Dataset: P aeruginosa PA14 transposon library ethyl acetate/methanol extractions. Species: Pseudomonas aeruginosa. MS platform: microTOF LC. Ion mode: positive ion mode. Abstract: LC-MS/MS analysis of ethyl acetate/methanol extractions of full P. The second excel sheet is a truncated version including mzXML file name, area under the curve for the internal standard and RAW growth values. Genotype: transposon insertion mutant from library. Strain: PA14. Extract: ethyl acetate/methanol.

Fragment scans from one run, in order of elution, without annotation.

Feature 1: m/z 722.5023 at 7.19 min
{703.416 [5], 696.206 [4], 686.435 [17], 685.432 [100], 664.453 [7], 663.451 [16], 609.428 [5], 608.391 [11], 607.396 [39], 553.323 [9], 552.331 [11], 551.327 [31], 496.259 [9], 495.257 [32], 440.205 [7], 439.197 [15], 387.265 [4], 385.238 [4], 384.136 [4], 383.141 [6], 199.167 [4], 197.077 [4]}

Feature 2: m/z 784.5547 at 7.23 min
{663.453 [5], 608.431 [4], 607.406 [4], 552.330 [3], 551.294 [6], 495.257 [12], 439.212 [4], 275.120 [3], 124.082 [12], 123.093 [10], 122.096 [100]}

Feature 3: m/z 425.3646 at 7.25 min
{423.326 [100], 422.998 [3], 422.360 [4], 408.281 [5], 407.291 [20], 399.302 [4], 394.285 [7], 359.246 [5], 353.183 [7], 232.043 [6]}

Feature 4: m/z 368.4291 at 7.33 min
{368.424 [100], 366.259 [4], 365.199 [7], 285.302 [11], 284.298 [4], 210.099 [5], 165.975 [4], 156.132 [4]}

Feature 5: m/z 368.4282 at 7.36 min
{366.369 [30], 305.150 [9], 301.764 [10], 285.347 [13], 284.291 [100], 200.167 [9], 199.960 [20], 198.107 [14], 158.121 [15]}

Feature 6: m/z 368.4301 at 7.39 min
{355.281 [33], 306.200 [48], 285.299 [38], 284.299 [100]}

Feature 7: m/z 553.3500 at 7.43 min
{551.628 [40], 551.271 [5], 550.624 [92], 498.277 [27], 497.274 [100], 481.418 [8], 441.214 [26], 298.350 [21], 255.156 [9], 160.100 [11]}

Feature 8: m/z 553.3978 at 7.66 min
{553.390 [12], 551.631 [13], 551.391 [2], 550.630 [35], 549.394 [2], 430.945 [3], 316.180 [2], 315.184 [4], 314.188 [14], 313.347 [2], 313.183 [100], 312.183 [2], 300.970 [2], 299.359 [4], 298.352 [6], 286.173 [2], 265.190 [2], 264.198 [3], 263.197 [4], 254.963 [2], 229.149 [2], 175.149 [3]}

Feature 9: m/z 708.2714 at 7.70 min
{708.262 [6], 671.274 [10], 669.228 [29], 668.244 [48], 667.239 [100], 653.203 [7], 652.195 [7], 651.206 [15], 621.491 [9], 415.109 [7], 404.990 [7], 401.088 [9], 386.099 [9], 385.090 [7], 383.085 [11], 333.061 [11], 316.050 [8], 315.065 [7], 299.038 [8], 247.097 [8], 215.138 [9], 159.086 [9]}

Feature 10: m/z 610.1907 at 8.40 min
{492.065 [10], 419.001 [30], 400.981 [16], 371.196 [9], 358.063 [9], 357.060 [18], 356.071 [19], 355.071 [100], 312.299 [13], 304.053 [11], 300.059 [19], 299.063 [47], 286.017 [11], 285.018 [31], 281.048 [23], 241.099 [11], 240.093 [12], 239.091 [13], 225.048 [11], 183.065 [13], 167.063 [9], 158.966 [13]}
